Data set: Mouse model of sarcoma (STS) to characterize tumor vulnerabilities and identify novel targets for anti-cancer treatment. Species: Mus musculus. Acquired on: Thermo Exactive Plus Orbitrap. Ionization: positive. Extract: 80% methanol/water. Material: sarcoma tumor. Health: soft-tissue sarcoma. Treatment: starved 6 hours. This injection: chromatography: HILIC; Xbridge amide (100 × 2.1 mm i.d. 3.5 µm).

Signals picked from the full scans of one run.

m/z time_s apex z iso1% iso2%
148.080 478 7.9e6 1 2 -
515.214 478 6.6e6 1 17 -
131.053 478 6.1e6 1 11 -
280.092 478 3.4e6 1 8 -
101.071 478 2.4e6 1 3 -
169.059 478 2.3e6 1 5 -
389.180 478 1.8e6 1 12 -
148.074 478 1.1e6 1 3 -
259.108 478 9.9e5 - - -
296.066 478 7.8e5 - - -
184.073 478 6.2e5 - - -
495.124 478 5.6e5 1 17 -
106.050 479 6.2e6 1 4 -
241.155 479 1.8e6 1 14 -
84.045 480 1.3e7 1 8 -
88.039 480 9.4e5 - - -
146.118 481 2.6e7 1 7 -
216.063 481 2.2e7 1 5 1
106.050 481 9.8e6 1 3 -
84.044 481 8.6e6 - - -
357.214 481 5.2e6 1 15 -
198.053 481 2.1e6 1 5 -
238.045 481 1.0e6 - - -
431.119 481 8.9e5 - - -
124.025 481 8.6e5 - - -
357.083 481 6.8e5 - - -
104.111 481 5.9e5 - - -
133.061 482 5.2e6 1 5 -
113.071 482 1.1e6 1 5 -
160.125 482 6.1e5 - - -
87.055 482 5.5e5 - - -
176.103 484 1.4e7 1 6 1
159.077 484 1.1e7 1 6 1
142.027 484 6.2e6 1 3 -
160.133 485 1.9e8 1 9 -
427.095 485 9.8e5 1 14 8
161.131 485 6.9e5 - - -
198.085 485 6.5e5 1 8 -
124.025 486 9.3e5 - - -
360.150 487 9.1e5 1 16 -
218.114 491 2.0e6 1 8 -
84.044 491 6.4e5 - - -
184.074 492 7.3e7 1 5 1
203.053 492 1.8e6 1 6 -
229.119 492 1.1e6 1 11 -
285.156 492 9.2e5 1 12 -
241.130 493 1.3e6 1 11 -
126.022 493 7.2e5 - - -
299.172 495 1.6e6 - - -
98.975 496 1.5e6 - - -
118.086 497 4.5e6 1 6 -
367.140 497 2.4e6 1 10 2
206.055 497 1.9e6 1 6 -
315.143 497 7.3e5 1 9 -
140.002 498 1.0e6 - - -
410.180 501 1.5e6 - - -
124.024 501 1.0e6 - - -
156.077 502 1.0e7 1 7 -
249.096 502 5.2e6 1 9 -
181.109 502 3.1e6 1 7 -
453.221 502 2.1e6 1 19 -
198.087 502 1.7e6 1 7 -
265.070 502 1.4e6 - - -
95.060 502 6.1e5 - - -
227.114 503 3.2e8 1 10 1
210.088 503 1.2e7 1 9 2
110.071 503 1.1e7 1 6 -
228.111 503 4.9e6 - - -
209.104 503 2.2e6 1 7 -
109.076 503 7.3e5 - - -
164.082 503 7.1e5 - - -
180.077 503 6.5e5 - - -
121.068 504 1.9e7 1 4 -
242.127 504 9.1e6 - - -
467.237 504 5.1e6 1 24 -
95.061 504 8.0e5 1 14 -
96.067 504 7.1e5 - - -
241.130 505 6.6e8 1 11 1
212.103 505 1.6e7 1 10 -
170.093 505 1.1e7 1 6 -
263.112 505 6.0e6 1 10 -
481.252 505 5.9e6 1 21 3
121.570 505 2.2e6 - - -
424.196 505 1.5e6 1 16 -
197.140 505 1.4e6 1 10 -
168.113 505 1.3e6 1 11 -
224.103 505 9.9e5 - - -
279.086 505 8.5e5 - - -
126.103 505 8.2e5 - - -
96.067 505 7.4e5 - - -
260.102 505 6.8e5 - - -
153.066 505 6.8e5 - - -
124.087 505 6.7e5 1 5 -
276.192 507 9.9e5 1 13 -
176.165 508 2.7e6 1 11 -
282.120 510 1.5e6 1 12 -
124.025 510 1.1e6 1 5 -
137.071 511 1.3e7 1 7 -
132.077 511 1.1e7 1 4 -
118.086 511 3.9e6 - - -
